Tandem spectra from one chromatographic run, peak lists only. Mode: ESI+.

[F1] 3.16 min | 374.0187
mz,intensity
174.8990,100
321.2242,98
270.0607,88
257.1842,75
289.1742,67
252.9567,63
370.3414,58
106.9663,40
369.9126,31

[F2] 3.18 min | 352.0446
mz,intensity
160.0754,100
217.0953,86
146.0607,76
174.0935,59
148.0753,53
132.0484,35
218.0991,35
172.0770,34
132.0895,27
191.1207,27
319.2619,26
134.0593,26
106.0728,25
148.0388,23
133.0518,22
115.0573,22
134.1401,22
159.0613,22
162.0773,22
189.0974,21
122.8357,21
173.0117,21
144.0773,20
175.0946,20
108.0663,19
131.9226,19
188.1269,19
201.9359,19
151.1669,19
106.9520,17
231.9050,16
147.9686,15
162.0520,15
235.0983,15
158.0561,15
190.1167,14

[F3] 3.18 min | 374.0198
mz,intensity
107.9691,100
326.8743,80
183.9060,71
213.0992,71
295.1958,45
161.1614,22

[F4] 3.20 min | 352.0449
mz,intensity
217.0978,100
160.0778,68
148.0765,61
218.0954,38
146.0582,34
189.0996,34
190.1059,31
158.0568,28
144.0845,26
150.0361,23
134.0667,22
172.0765,21
103.0548,20
108.0465,20
174.9254,20
188.0751,20
136.0393,19
162.0824,18
111.0641,18
175.0939,18
231.9111,18
130.0389,17
132.0455,17
133.0153,17
174.0892,17
141.8571,16
150.1726,16
288.9173,16
159.0659,16
193.1197,16
184.0572,15
170.2064,14
265.0216,14
235.1106,14
161.0795,14
194.0030,14

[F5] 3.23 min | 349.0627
mz,intensity
217.0985,100
160.0764,39
187.0638,30
162.0976,28
134.0617,26
106.0688,25
131.1374,25
191.1209,25
172.0836,23
158.0657,21
174.0925,21
103.8605,20
189.0995,20
189.1169,20
168.0632,19
148.0751,18
188.0041,18
294.8882,18
215.8126,17
235.1062,16
171.0955,13
174.0525,6
252.1977,2
300.9997,2

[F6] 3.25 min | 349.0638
mz,intensity
160.0762,100
217.1017,70
189.1039,46
254.9551,39
174.0937,36
130.0685,35
158.0612,35
148.0739,34
146.0615,33
173.8426,30
184.0572,30
119.0863,30
133.0497,30
275.1443,30
198.2480,29
235.1061,27
237.0280,27
167.9497,26
305.1611,23
172.0761,22
255.0250,22
155.0778,21
172.9384,21
201.0150,20
204.9137,15
162.1483,13
172.1045,11
217.1832,9
142.0634,7

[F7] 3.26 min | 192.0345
mz,intensity
106.0688,100
150.0877,73
120.0591,68
134.9412,57
152.0958,53
143.9795,52
181.0750,50
134.0563,48
128.0584,44
132.0507,43
152.0025,43
149.0747,36
159.9484,34

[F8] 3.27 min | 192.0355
mz,intensity
149.0916,100
135.0128,59
134.0587,52
167.9883,47
164.0673,44
138.9610,42
115.0423,39
150.1238,39
174.0945,39
181.0722,38
131.9569,37
108.0787,35
166.0156,34
106.0667,29
150.8856,12

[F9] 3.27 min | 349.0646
mz,intensity
217.0946,100
235.1105,45
174.0897,40
189.1026,37
160.0739,33
172.0724,31
148.0727,31
235.0494,20
124.0874,19
176.9025,19
161.0780,18
191.1201,18
141.0593,16
128.0110,16
131.0029,16
146.0910,16
146.0597,14
151.0885,13
244.9369,13
216.9866,12
298.9520,12
160.1850,10
189.9109,9
107.8802,8
148.0896,5
189.2012,3
128.8839,2

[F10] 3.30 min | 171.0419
mz,intensity
134.9410,100
133.7000,43
118.9167,35

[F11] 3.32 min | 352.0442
mz,intensity
217.0975,100
160.0756,67
189.1029,62
146.0587,44
174.0884,28
218.0938,23
148.0746,19
191.1128,19
235.1087,16
134.0584,15
147.0586,14
161.0730,13
158.0577,13
175.1147,10
192.1127,10
133.0509,10
172.0747,9
132.0433,9
133.8819,9
119.9935,9
142.9232,9
132.0825,8
146.1040,8
188.0685,8
135.8905,8
175.0938,8
106.0645,8
219.0935,8
236.1123,7
142.0656,7
265.7798,7
144.0778,7
149.0814,7
307.8575,7
118.0610,7
165.1063,7

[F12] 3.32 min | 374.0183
mz,intensity
252.9375,100
213.0987,90
219.0022,88
150.9343,86
367.2452,86
297.2404,67
332.8961,51
194.0276,18

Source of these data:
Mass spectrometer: maXis
This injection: method: Bruker maXis qTOF, positive ESI, C18 reversed phase LC-MS/MS; run type: standard; material: natural product library compound MLS001049027
Dataset: NIH Natural Products Library
MassIVE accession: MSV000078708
